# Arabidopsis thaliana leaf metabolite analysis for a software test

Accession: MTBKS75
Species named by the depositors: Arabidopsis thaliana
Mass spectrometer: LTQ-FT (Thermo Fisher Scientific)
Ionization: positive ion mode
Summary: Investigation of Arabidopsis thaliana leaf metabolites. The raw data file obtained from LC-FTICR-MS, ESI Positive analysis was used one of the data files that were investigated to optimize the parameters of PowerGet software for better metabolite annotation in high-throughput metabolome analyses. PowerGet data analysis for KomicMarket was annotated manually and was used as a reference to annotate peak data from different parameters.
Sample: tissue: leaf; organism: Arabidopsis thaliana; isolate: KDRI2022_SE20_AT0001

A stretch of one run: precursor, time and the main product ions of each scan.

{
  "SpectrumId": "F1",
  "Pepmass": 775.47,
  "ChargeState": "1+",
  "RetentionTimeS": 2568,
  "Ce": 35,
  "peakList": {"275.41": 14, "293.35": 12, "303.27": 10, "321.30": 17, "331.16": 14, "371.10": 10, "387.21": 19, "387.93": 18, "407.62": 13, "409.29": 11, "454.46": 20, "472.44": 10, "483.48": 14, "497.24": 23, "518.37": 12, "519.33": 85, "565.30": 11, "595.19": 57, "613.15": 100, "677.14": 19, "703.47": 10, "757.50": 24}
}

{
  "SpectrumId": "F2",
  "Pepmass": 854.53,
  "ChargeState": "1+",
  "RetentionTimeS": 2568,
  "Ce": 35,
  "peakList": {"366.22": 38, "383.41": 37, "467.90": 34, "469.70": 46, "478.01": 39, "558.86": 33, "562.35": 76, "563.32": 39, "588.23": 39, "601.59": 51, "674.61": 55, "687.47": 36, "692.43": 100, "705.39": 45, "721.81": 50, "724.52": 74, "788.87": 42, "811.45": 44, "817.20": 37, "818.45": 32, "824.71": 50, "836.41": 71}
}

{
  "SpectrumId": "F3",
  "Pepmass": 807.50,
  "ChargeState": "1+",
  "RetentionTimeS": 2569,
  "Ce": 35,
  "peakList": {"247.06": 5, "275.25": 23, "276.41": 4, "293.33": 14, "304.89": 4, "349.19": 3, "429.38": 6, "495.51": 3, "505.60": 5, "507.29": 8, "509.08": 3, "513.28": 3, "514.30": 100, "515.38": 22, "532.25": 48, "533.26": 16, "539.22": 4, "601.47": 4, "623.21": 19, "624.24": 24, "725.04": 5, "788.43": 4}
}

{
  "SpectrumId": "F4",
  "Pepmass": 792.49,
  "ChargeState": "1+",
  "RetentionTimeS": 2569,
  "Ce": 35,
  "peakList": {"236.92": 38, "323.87": 67, "331.70": 100, "467.21": 64, "480.28": 40, "491.73": 34, "498.11": 40, "504.65": 48, "515.14": 44, "559.27": 39, "565.39": 28, "566.30": 41, "567.22": 50, "568.16": 78, "593.28": 51, "598.09": 99, "612.46": 46, "648.28": 28, "693.54": 36, "706.47": 52, "750.28": 51, "774.41": 81}
}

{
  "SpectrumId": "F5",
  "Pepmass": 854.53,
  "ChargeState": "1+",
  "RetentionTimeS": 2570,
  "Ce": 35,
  "peakList": {"456.14": 18, "505.21": 16, "524.20": 17, "530.15": 16, "532.54": 18, "561.32": 16, "563.11": 21, "581.57": 17, "596.33": 21, "611.41": 20, "619.48": 25, "631.52": 17, "646.79": 23, "657.69": 23, "674.02": 27, "692.61": 100, "784.79": 36, "802.43": 14, "816.46": 15, "818.99": 14, "831.47": 42, "836.36": 33}
}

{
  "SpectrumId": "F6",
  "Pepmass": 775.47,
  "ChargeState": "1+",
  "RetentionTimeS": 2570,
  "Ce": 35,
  "peakList": {"247.30": 7, "265.22": 7, "275.24": 9, "321.31": 15, "339.49": 9, "345.32": 6, "349.19": 6, "387.28": 5, "483.24": 6, "497.36": 7, "518.90": 12, "519.54": 17, "595.27": 36, "601.66": 6, "613.23": 100, "684.93": 6, "703.05": 7, "703.66": 6, "715.18": 8, "721.25": 15, "739.12": 12, "757.39": 34}
}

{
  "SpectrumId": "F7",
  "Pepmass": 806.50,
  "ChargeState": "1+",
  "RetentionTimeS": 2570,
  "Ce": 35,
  "peakList": {"257.56": 2, "292.95": 9, "331.24": 9, "349.41": 4, "360.33": 5, "399.22": 5, "455.47": 4, "505.25": 3, "507.21": 14, "511.22": 2, "514.26": 100, "527.16": 8, "532.41": 42, "567.62": 3, "613.39": 9, "623.72": 32, "643.02": 6, "650.94": 5, "678.58": 6, "707.37": 5, "722.49": 3, "770.87": 3}
}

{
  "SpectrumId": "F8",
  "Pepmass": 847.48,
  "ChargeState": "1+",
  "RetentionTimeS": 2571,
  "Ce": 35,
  "peakList": {"347.31": 3, "397.31": 2, "453.19": 3, "523.26": 100, "524.32": 3, "537.24": 11, "551.17": 7, "565.27": 55, "566.28": 2, "685.32": 3, "705.43": 2, "721.40": 3, "763.33": 4, "777.43": 4}
}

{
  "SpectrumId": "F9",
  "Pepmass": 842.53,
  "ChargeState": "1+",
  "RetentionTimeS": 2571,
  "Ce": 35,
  "peakList": {"275.24": 3, "321.23": 3, "339.22": 2, "349.16": 3, "453.39": 3, "471.26": 4, "533.26": 39, "534.30": 2, "549.20": 5, "551.16": 29, "595.27": 66, "613.20": 100, "626.88": 5, "627.49": 17, "631.08": 10, "645.15": 52, "745.41": 3, "757.23": 4, "789.35": 6, "806.65": 4, "807.36": 4}
}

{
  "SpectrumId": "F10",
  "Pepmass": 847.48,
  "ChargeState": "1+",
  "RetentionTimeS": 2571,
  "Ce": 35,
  "peakList": {"523.23": 100, "524.34": 2, "537.23": 9, "551.28": 7, "565.25": 54, "685.50": 3, "719.46": 2, "721.36": 2, "763.28": 6, "777.33": 5}
}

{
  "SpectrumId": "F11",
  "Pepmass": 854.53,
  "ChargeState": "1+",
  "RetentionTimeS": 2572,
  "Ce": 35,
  "peakList": {"333.24": 27, "363.20": 20, "416.56": 33, "448.02": 17, "457.47": 19, "466.71": 18, "487.23": 34, "516.26": 30, "533.46": 34, "542.55": 17, "563.02": 61, "575.16": 25, "598.30": 22, "613.53": 20, "625.46": 24, "682.56": 25, "692.38": 75, "697.83": 23, "766.28": 21, "794.52": 30, "810.51": 47, "836.42": 100}
}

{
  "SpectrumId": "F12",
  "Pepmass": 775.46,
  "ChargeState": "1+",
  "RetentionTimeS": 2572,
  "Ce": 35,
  "peakList": {"275.39": 19, "287.51": 8, "293.24": 14, "321.28": 9, "349.29": 14, "459.27": 7, "465.19": 9, "487.31": 7, "518.29": 9, "519.42": 17, "539.29": 6, "555.43": 7, "562.21": 5, "562.83": 6, "595.31": 73, "613.31": 100, "631.27": 11, "659.28": 5, "703.50": 7, "721.45": 13, "739.20": 12, "757.40": 46}
}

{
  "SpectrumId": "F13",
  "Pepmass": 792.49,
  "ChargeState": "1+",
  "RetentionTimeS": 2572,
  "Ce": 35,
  "peakList": {"282.16": 31, "354.44": 70, "362.31": 72, "454.39": 65, "467.33": 100, "483.71": 28, "499.21": 27, "555.41": 37, "565.39": 28, "567.25": 88, "568.36": 69, "612.40": 87, "645.90": 84, "662.30": 38, "678.28": 63, "680.48": 54, "716.56": 34, "721.19": 58, "758.30": 50, "760.36": 29, "764.72": 38, "774.22": 82}
}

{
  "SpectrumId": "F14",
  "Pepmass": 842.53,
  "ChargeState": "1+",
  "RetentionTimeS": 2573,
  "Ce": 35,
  "peakList": {"321.21": 4, "339.18": 3, "349.34": 4, "471.30": 3, "533.21": 35, "537.29": 2, "549.28": 6, "550.35": 3, "551.30": 22, "595.24": 68, "613.22": 100, "627.27": 23, "630.49": 3, "631.17": 6, "645.32": 54, "681.46": 3, "745.35": 5, "757.18": 4, "775.20": 3, "789.16": 7, "806.30": 5, "807.12": 4}
}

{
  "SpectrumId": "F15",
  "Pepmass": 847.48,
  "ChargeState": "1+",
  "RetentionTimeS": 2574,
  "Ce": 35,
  "peakList": {"453.26": 3, "523.24": 100, "524.30": 2, "537.33": 8, "551.32": 4, "565.21": 54, "685.36": 3, "705.34": 2, "763.46": 4, "777.40": 4}
}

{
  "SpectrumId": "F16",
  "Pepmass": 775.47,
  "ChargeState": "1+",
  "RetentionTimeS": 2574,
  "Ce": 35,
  "peakList": {"265.25": 7, "275.28": 13, "321.24": 11, "339.20": 7, "349.25": 31, "387.41": 8, "416.96": 14, "483.26": 8, "493.25": 10, "497.30": 16, "519.29": 28, "539.41": 10, "551.31": 25, "577.58": 9, "595.29": 45, "611.43": 14, "613.27": 100, "679.38": 21, "707.28": 8, "721.02": 8, "739.24": 12, "757.45": 46}
}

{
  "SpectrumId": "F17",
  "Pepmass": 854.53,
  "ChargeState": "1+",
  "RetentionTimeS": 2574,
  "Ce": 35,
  "peakList": {"333.73": 35, "349.24": 32, "351.62": 18, "363.76": 38, "530.83": 26, "533.15": 77, "550.25": 34, "561.27": 28, "563.12": 37, "568.70": 28, "609.41": 31, "657.58": 28, "658.26": 24, "665.41": 20, "669.33": 36, "671.66": 18, "696.23": 20, "723.85": 21, "734.09": 30, "764.02": 29, "795.35": 23, "836.28": 100}
}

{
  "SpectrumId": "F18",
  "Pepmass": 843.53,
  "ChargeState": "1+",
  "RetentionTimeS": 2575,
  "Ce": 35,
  "peakList": {"439.21": 3, "453.26": 7, "533.23": 100, "534.25": 5, "537.26": 3, "551.24": 59, "552.37": 3, "595.27": 6, "596.42": 4, "613.24": 13, "614.20": 7, "627.24": 2, "628.40": 2, "645.32": 9, "646.39": 4, "681.23": 3, "731.45": 5, "745.43": 11}
}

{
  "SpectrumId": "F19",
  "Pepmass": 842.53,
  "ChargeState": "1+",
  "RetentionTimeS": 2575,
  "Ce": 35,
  "peakList": {"321.29": 4, "349.20": 5, "471.28": 4, "533.29": 47, "549.29": 4, "550.34": 2, "551.36": 23, "595.24": 72, "613.32": 100, "627.25": 21, "630.94": 6, "631.62": 2, "645.36": 50, "681.26": 3, "745.43": 3, "757.54": 2, "789.29": 8, "806.39": 5, "807.23": 3}
}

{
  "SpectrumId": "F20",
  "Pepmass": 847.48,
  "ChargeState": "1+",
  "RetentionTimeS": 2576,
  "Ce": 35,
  "peakList": {"347.23": 3, "453.17": 3, "481.22": 3, "523.24": 100, "524.36": 2, "537.27": 6, "551.29": 5, "565.25": 59, "685.43": 4, "705.29": 2, "763.33": 5, "777.29": 5}
}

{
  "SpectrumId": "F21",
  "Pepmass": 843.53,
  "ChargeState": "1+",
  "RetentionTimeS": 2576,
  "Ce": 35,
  "peakList": {"439.21": 2, "453.20": 7, "533.30": 100, "534.42": 3, "537.25": 3, "551.20": 66, "595.23": 16, "596.29": 4, "613.22": 22, "614.35": 4, "627.36": 5, "631.13": 3, "645.25": 12, "646.36": 3, "681.42": 5, "731.39": 4, "745.48": 14}
}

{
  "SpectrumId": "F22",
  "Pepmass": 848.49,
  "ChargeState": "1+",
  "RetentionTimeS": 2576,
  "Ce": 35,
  "peakList": {"347.27": 3, "453.11": 3, "481.29": 3, "523.18": 100, "524.24": 52, "537.29": 7, "538.30": 3, "551.28": 4, "565.28": 54, "566.37": 30, "685.38": 2, "686.45": 3, "763.46": 2, "764.39": 4, "777.35": 4, "778.39": 3}
}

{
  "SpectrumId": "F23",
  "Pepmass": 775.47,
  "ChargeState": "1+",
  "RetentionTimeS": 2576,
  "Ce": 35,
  "peakList": {"237.22": 12, "247.28": 5, "265.33": 7, "275.20": 10, "293.19": 10, "313.46": 6, "321.26": 16, "339.31": 9, "454.42": 6, "465.35": 12, "489.36": 5, "497.36": 15, "519.20": 37, "535.06": 9, "595.32": 51, "612.82": 6, "613.47": 100, "659.45": 7, "661.63": 7, "701.75": 8, "739.21": 15, "757.28": 23}
}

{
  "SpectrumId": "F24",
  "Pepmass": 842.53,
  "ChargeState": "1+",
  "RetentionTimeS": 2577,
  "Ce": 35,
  "peakList": {"275.37": 3, "339.19": 4, "349.17": 5, "471.23": 4, "533.34": 25, "551.29": 22, "577.33": 3, "595.24": 84, "612.73": 13, "613.39": 100, "627.24": 27, "630.97": 5, "645.36": 66, "731.34": 2, "745.51": 4, "757.28": 5, "775.13": 3, "789.19": 9, "806.71": 5}
}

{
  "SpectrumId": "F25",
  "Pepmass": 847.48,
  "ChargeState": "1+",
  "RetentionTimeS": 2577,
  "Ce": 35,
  "peakList": {"347.26": 2, "397.26": 2, "453.20": 3, "481.27": 2, "523.15": 100, "537.17": 7, "551.31": 3, "565.24": 61, "685.37": 3, "763.45": 4, "777.33": 4}
}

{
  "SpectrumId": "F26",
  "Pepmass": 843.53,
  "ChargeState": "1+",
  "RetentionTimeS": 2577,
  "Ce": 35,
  "peakList": {"349.35": 2, "439.31": 4, "453.33": 9, "533.21": 100, "534.16": 3, "537.30": 4, "551.20": 91, "552.13": 4, "595.29": 23, "596.29": 5, "612.62": 2, "613.25": 29, "614.34": 6, "627.28": 10, "631.03": 3, "645.24": 18, "646.22": 4, "681.36": 5, "731.21": 5, "745.37": 14, "761.43": 3, "789.19": 3}
}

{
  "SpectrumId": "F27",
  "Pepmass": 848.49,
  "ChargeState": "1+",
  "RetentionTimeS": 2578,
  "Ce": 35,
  "peakList": {"347.27": 2, "397.27": 2, "453.16": 2, "481.18": 2, "523.25": 100, "524.25": 26, "537.26": 5, "551.28": 4, "565.22": 50, "566.29": 15, "685.34": 3, "763.27": 4, "777.33": 4, "778.37": 2}
}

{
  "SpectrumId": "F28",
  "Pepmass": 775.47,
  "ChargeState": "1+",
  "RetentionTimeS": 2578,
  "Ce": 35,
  "peakList": {"229.30": 5, "275.44": 19, "293.28": 7, "349.22": 7, "367.17": 4, "462.92": 13, "464.88": 4, "471.13": 7, "497.33": 9, "518.28": 8, "519.33": 28, "537.44": 5, "551.26": 25, "573.33": 8, "577.59": 4, "581.48": 10, "595.38": 53, "613.30": 100, "637.44": 5, "653.37": 4, "703.26": 6, "757.25": 21}
}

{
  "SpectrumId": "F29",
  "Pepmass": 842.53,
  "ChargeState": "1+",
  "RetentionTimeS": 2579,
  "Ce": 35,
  "peakList": {"275.19": 3, "321.24": 2, "339.20": 3, "349.27": 3, "453.32": 4, "471.14": 4, "533.30": 33, "549.28": 3, "551.27": 35, "595.28": 72, "613.34": 100, "627.34": 24, "631.16": 8, "644.76": 5, "645.43": 45, "681.32": 3, "745.48": 6, "757.32": 6, "775.23": 2, "789.33": 6, "806.76": 5, "807.48": 2}
}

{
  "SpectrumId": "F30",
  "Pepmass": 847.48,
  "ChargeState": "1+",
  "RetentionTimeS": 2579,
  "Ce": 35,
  "peakList": {"347.28": 2, "453.26": 2, "481.22": 2, "523.23": 100, "524.33": 3, "537.35": 6, "551.25": 4, "565.24": 51, "685.49": 4, "763.35": 5, "777.36": 4}
}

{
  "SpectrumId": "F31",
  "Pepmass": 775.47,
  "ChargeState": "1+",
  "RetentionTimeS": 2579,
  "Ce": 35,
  "peakList": {"247.34": 8, "275.11": 15, "321.20": 21, "339.50": 11, "348.99": 7, "367.26": 10, "465.10": 24, "473.33": 9, "497.22": 11, "519.32": 47, "539.52": 20, "549.31": 7, "551.33": 7, "577.22": 10, "595.24": 68, "613.33": 100, "630.84": 7, "679.23": 8, "703.51": 7, "721.45": 10, "739.44": 19, "757.24": 52}
}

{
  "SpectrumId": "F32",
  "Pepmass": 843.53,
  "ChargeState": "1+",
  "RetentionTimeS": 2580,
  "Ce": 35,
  "peakList": {"439.13": 3, "453.19": 13, "533.26": 82, "534.31": 4, "551.16": 100, "552.22": 5, "595.25": 12, "596.22": 5, "613.20": 21, "614.32": 6, "627.31": 5, "645.23": 10, "646.26": 3, "681.34": 4, "731.32": 5, "745.35": 13, "761.35": 2}
}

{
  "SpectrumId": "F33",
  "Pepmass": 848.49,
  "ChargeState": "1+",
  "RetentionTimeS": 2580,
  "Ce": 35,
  "peakList": {"397.23": 2, "453.20": 3, "523.26": 100, "524.32": 24, "537.23": 7, "551.25": 4, "565.24": 50, "566.27": 14, "685.40": 2, "763.36": 2, "777.30": 4, "778.35": 2}
}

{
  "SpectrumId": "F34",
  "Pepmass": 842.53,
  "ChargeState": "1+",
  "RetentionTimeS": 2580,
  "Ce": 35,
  "peakList": {"339.26": 4, "349.37": 4, "381.19": 5, "439.13": 4, "453.32": 11, "533.31": 80, "549.14": 8, "550.63": 7, "551.23": 88, "595.20": 74, "612.68": 14, "613.32": 100, "627.37": 25, "630.47": 5, "631.20": 10, "644.45": 6, "645.27": 62, "681.58": 5, "745.42": 14, "757.26": 4, "789.14": 11, "806.71": 11}
}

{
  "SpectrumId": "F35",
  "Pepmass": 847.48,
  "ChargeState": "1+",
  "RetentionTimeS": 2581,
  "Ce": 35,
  "peakList": {"347.24": 2, "453.26": 3, "481.14": 3, "523.22": 100, "524.15": 4, "537.21": 9, "551.32": 5, "565.25": 57, "685.48": 4, "721.51": 3, "763.33": 5, "777.33": 5}
}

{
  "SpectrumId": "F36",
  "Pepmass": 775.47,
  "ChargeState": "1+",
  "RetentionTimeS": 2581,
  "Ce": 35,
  "peakList": {"247.25": 8, "275.20": 8, "283.44": 8, "322.58": 5, "349.29": 19, "399.20": 5, "445.40": 5, "451.23": 7, "465.24": 23, "497.34": 12, "515.30": 8, "518.58": 5, "519.37": 20, "543.65": 5, "551.27": 29, "577.44": 8, "595.37": 44, "613.34": 100, "637.32": 11, "721.16": 11, "739.36": 7, "757.38": 24}
}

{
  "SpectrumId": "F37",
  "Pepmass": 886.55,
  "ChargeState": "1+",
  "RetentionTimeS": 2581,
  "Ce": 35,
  "peakList": {"293.20": 22, "491.37": 39, "502.19": 23, "533.31": 100, "535.36": 46, "573.46": 29, "595.29": 70, "607.28": 35, "608.33": 44, "613.34": 27, "639.35": 22, "643.16": 43, "659.53": 85, "675.32": 31, "689.27": 42, "701.42": 29, "715.73": 30, "810.41": 25, "819.32": 25, "837.32": 27, "869.29": 24, "870.16": 24}
}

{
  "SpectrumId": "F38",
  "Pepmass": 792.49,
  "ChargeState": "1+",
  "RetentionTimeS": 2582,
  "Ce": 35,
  "peakList": {"312.98": 4, "349.21": 9, "403.87": 8, "465.20": 18, "466.20": 60, "467.17": 88, "468.26": 49, "481.22": 10, "482.39": 5, "484.23": 5, "565.31": 17, "566.19": 67, "567.25": 69, "568.34": 100, "575.46": 4, "630.25": 16, "635.55": 4, "646.44": 5, "650.44": 4, "694.80": 6, "708.18": 4, "717.80": 6}
}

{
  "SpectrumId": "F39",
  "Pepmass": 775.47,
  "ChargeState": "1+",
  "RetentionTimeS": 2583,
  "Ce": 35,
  "peakList": {"265.29": 6, "275.25": 15, "293.15": 8, "349.10": 11, "367.04": 6, "419.26": 6, "451.28": 6, "465.31": 23, "497.25": 13, "515.35": 21, "518.84": 24, "519.56": 13, "531.22": 6, "551.13": 19, "577.25": 10, "595.26": 47, "603.27": 6, "613.19": 100, "677.42": 7, "739.40": 10, "757.14": 23, "757.84": 5}
}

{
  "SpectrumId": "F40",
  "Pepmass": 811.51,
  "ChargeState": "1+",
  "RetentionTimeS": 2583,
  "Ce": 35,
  "peakList": {"308.15": 3, "666.33": 13, "680.22": 40, "681.12": 11, "722.81": 11, "723.53": 5, "728.08": 4, "736.89": 100, "737.98": 4, "788.48": 18, "789.40": 3, "793.57": 7, "794.50": 4, "802.07": 6}
}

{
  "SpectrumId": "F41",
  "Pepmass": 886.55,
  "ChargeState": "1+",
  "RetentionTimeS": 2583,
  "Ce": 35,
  "peakList": {"291.21": 19, "452.35": 14, "490.04": 17, "503.27": 15, "533.11": 19, "561.10": 15, "565.46": 11, "594.32": 16, "595.30": 44, "625.22": 12, "640.76": 16, "659.42": 100, "663.14": 8, "689.30": 26, "719.28": 10, "731.45": 12, "749.46": 9, "798.24": 14, "819.28": 10, "827.94": 12, "856.46": 12, "868.56": 28}
}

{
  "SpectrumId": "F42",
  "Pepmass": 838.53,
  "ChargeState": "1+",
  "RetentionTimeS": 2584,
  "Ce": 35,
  "peakList": {"311.24": 27, "331.34": 17, "337.29": 16, "349.10": 24, "363.22": 15, "397.24": 17, "454.57": 51, "526.11": 29, "533.25": 16, "555.44": 16, "597.27": 17, "658.07": 23, "659.12": 17, "676.51": 26, "699.18": 20, "708.59": 89, "715.56": 16, "760.34": 17, "778.56": 20, "806.31": 23, "810.27": 26, "820.60": 100}
}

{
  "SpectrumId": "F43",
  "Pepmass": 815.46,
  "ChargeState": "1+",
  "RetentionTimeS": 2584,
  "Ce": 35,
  "peakList": {"505.23": 3, "523.26": 15, "533.25": 9, "699.38": 2, "717.31": 3, "728.17": 2, "729.33": 100, "769.29": 5, "797.32": 21}
}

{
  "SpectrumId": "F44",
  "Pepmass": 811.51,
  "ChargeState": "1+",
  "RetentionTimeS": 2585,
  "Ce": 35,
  "peakList": {"666.19": 8, "666.94": 4, "671.58": 2, "680.21": 48, "680.93": 13, "722.77": 14, "723.51": 6, "727.81": 4, "736.35": 13, "737.02": 100, "788.34": 17, "793.63": 6, "794.48": 3, "802.10": 5}
}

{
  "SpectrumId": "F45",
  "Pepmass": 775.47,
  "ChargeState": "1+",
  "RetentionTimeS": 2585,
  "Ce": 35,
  "peakList": {"275.14": 9, "293.03": 11, "299.24": 8, "303.52": 7, "349.23": 19, "465.26": 17, "493.17": 7, "497.35": 8, "499.39": 6, "515.13": 6, "518.31": 8, "519.39": 26, "521.22": 7, "555.27": 9, "577.42": 10, "595.40": 100, "613.34": 77, "637.06": 11, "703.36": 9, "721.25": 18, "739.16": 20, "757.42": 31}
}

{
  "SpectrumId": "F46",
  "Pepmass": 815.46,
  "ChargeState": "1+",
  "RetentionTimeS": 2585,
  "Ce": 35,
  "peakList": {"523.27": 13, "533.28": 8, "717.37": 4, "729.31": 100, "797.31": 22}
}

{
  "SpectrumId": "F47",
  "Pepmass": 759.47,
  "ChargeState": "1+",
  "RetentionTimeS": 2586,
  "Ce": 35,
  "peakList": {"249.22": 36, "275.30": 29, "351.33": 39, "355.30": 20, "425.44": 27, "465.15": 38, "466.16": 66, "467.11": 57, "533.39": 57, "534.24": 53, "535.28": 95, "551.06": 22, "581.20": 19, "596.83": 62, "597.51": 78, "606.25": 23, "614.66": 35, "615.47": 23, "705.31": 29, "723.40": 45, "741.26": 100, "741.88": 22}
}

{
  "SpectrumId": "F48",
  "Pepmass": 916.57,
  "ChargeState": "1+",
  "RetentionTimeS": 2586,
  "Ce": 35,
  "peakList": {"275.32": 9, "349.25": 10, "363.34": 4, "503.35": 18, "519.33": 7, "535.19": 47, "557.35": 6, "621.30": 5, "637.23": 21, "639.38": 6, "653.31": 6, "655.38": 9, "669.42": 10, "671.24": 22, "686.66": 12, "687.37": 100, "705.40": 7, "719.29": 78, "849.21": 10, "862.92": 4, "881.16": 22, "898.05": 6}
}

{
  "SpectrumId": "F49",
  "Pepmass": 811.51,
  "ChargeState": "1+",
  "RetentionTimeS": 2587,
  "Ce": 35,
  "peakList": {"308.16": 3, "538.29": 2, "665.83": 7, "666.52": 14, "680.14": 55, "680.91": 19, "722.69": 15, "723.39": 7, "727.75": 5, "728.48": 4, "736.66": 100, "737.40": 34, "787.79": 2, "788.48": 24, "789.49": 3, "793.17": 8, "794.08": 8, "802.03": 9}
}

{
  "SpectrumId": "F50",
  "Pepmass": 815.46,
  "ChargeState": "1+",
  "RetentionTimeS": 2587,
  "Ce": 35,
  "peakList": {"523.27": 15, "533.21": 11, "717.53": 4, "728.75": 11, "729.35": 100, "796.55": 5, "797.49": 17}
}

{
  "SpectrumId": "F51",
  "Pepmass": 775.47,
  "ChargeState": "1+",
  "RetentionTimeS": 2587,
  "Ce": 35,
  "peakList": {"275.28": 16, "293.14": 13, "349.32": 20, "465.13": 10, "471.79": 12, "472.75": 6, "481.13": 6, "497.32": 11, "515.37": 9, "518.81": 8, "519.44": 15, "537.35": 8, "551.29": 13, "577.52": 8, "595.23": 58, "613.22": 100, "677.43": 9, "685.40": 5, "703.34": 11, "721.24": 11, "739.32": 15, "757.34": 39}
}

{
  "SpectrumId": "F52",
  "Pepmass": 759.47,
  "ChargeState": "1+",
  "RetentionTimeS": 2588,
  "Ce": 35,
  "peakList": {"275.31": 27, "321.45": 15, "349.25": 17, "379.12": 27, "395.20": 13, "458.30": 19, "465.30": 45, "466.07": 31, "467.26": 52, "481.19": 24, "534.29": 32, "535.31": 81, "553.43": 13, "579.45": 71, "591.45": 14, "596.80": 73, "597.55": 100, "639.33": 18, "681.43": 19, "687.41": 15, "705.46": 28, "741.35": 87}
}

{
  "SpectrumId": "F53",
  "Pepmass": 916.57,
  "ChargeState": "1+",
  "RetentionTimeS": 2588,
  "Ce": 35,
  "peakList": {"275.21": 13, "291.35": 5, "381.43": 6, "503.21": 32, "535.32": 39, "621.24": 7, "637.40": 12, "639.44": 7, "653.36": 7, "655.29": 19, "669.27": 20, "671.26": 22, "672.99": 5, "686.72": 13, "687.37": 93, "701.28": 5, "705.06": 15, "718.80": 16, "719.45": 100, "848.93": 7, "866.51": 6, "880.97": 29}
}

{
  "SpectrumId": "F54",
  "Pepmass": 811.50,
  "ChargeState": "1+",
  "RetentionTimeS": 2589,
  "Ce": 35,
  "peakList": {"456.24": 2, "666.18": 10, "666.96": 4, "680.14": 36, "680.95": 15, "722.69": 10, "723.51": 3, "728.18": 6, "736.90": 100, "737.93": 5, "788.28": 10, "789.09": 6, "793.51": 7, "794.41": 2}
}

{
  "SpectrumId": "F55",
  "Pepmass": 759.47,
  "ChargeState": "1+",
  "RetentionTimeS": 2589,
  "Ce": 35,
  "peakList": {"275.25": 26, "277.21": 13, "321.28": 29, "349.27": 49, "351.39": 15, "388.05": 22, "394.78": 16, "465.20": 15, "466.90": 54, "467.55": 22, "519.17": 14, "532.72": 17, "534.47": 24, "535.36": 68, "579.29": 25, "596.82": 28, "597.48": 100, "625.32": 13, "671.73": 26, "673.24": 14, "723.21": 76, "741.40": 45}
}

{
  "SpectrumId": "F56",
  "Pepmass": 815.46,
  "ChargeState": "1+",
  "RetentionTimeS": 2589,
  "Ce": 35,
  "peakList": {"505.20": 2, "523.21": 12, "533.22": 9, "717.33": 4, "729.28": 100, "796.49": 4, "797.40": 17}
}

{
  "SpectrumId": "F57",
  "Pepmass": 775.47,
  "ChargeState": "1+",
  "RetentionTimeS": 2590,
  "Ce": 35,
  "peakList": {"275.46": 8, "293.39": 11, "321.27": 11, "349.25": 16, "367.18": 13, "465.12": 6, "472.53": 6, "485.41": 10, "497.35": 9, "518.61": 21, "519.39": 29, "548.62": 6, "577.35": 19, "595.28": 71, "613.37": 100, "637.35": 6, "673.23": 6, "703.31": 9, "721.32": 6, "739.20": 18, "757.48": 30, "758.71": 6}
}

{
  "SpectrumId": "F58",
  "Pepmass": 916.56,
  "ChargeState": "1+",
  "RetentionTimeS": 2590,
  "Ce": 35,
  "peakList": {"275.14": 8, "349.22": 6, "373.19": 3, "381.10": 6, "503.34": 24, "513.30": 4, "535.39": 35, "621.31": 5, "637.26": 13, "638.33": 7, "639.25": 6, "653.47": 3, "655.39": 13, "669.25": 25, "671.29": 10, "687.26": 85, "705.45": 5, "718.74": 6, "719.38": 100, "849.30": 12, "881.19": 20, "897.50": 3}
}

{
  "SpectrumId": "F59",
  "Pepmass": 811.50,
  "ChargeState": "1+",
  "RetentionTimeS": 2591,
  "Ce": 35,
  "peakList": {"308.22": 3, "665.75": 5, "666.59": 10, "680.13": 54, "680.85": 7, "681.50": 2, "722.75": 16, "723.55": 3, "727.66": 3, "728.31": 2, "736.63": 100, "737.41": 24, "788.14": 19, "788.88": 5, "793.25": 8, "794.20": 3, "801.99": 7}
}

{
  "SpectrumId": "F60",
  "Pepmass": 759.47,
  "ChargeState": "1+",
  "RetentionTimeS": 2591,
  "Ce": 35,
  "peakList": {"276.33": 46, "287.01": 20, "349.15": 30, "369.24": 16, "391.61": 13, "455.55": 13, "466.17": 14, "467.42": 33, "535.33": 35, "549.37": 17, "579.49": 19, "595.36": 33, "596.44": 23, "597.38": 100, "615.29": 32, "639.36": 23, "641.58": 17, "687.01": 21, "693.68": 14, "705.28": 14, "723.32": 26, "741.36": 63}
}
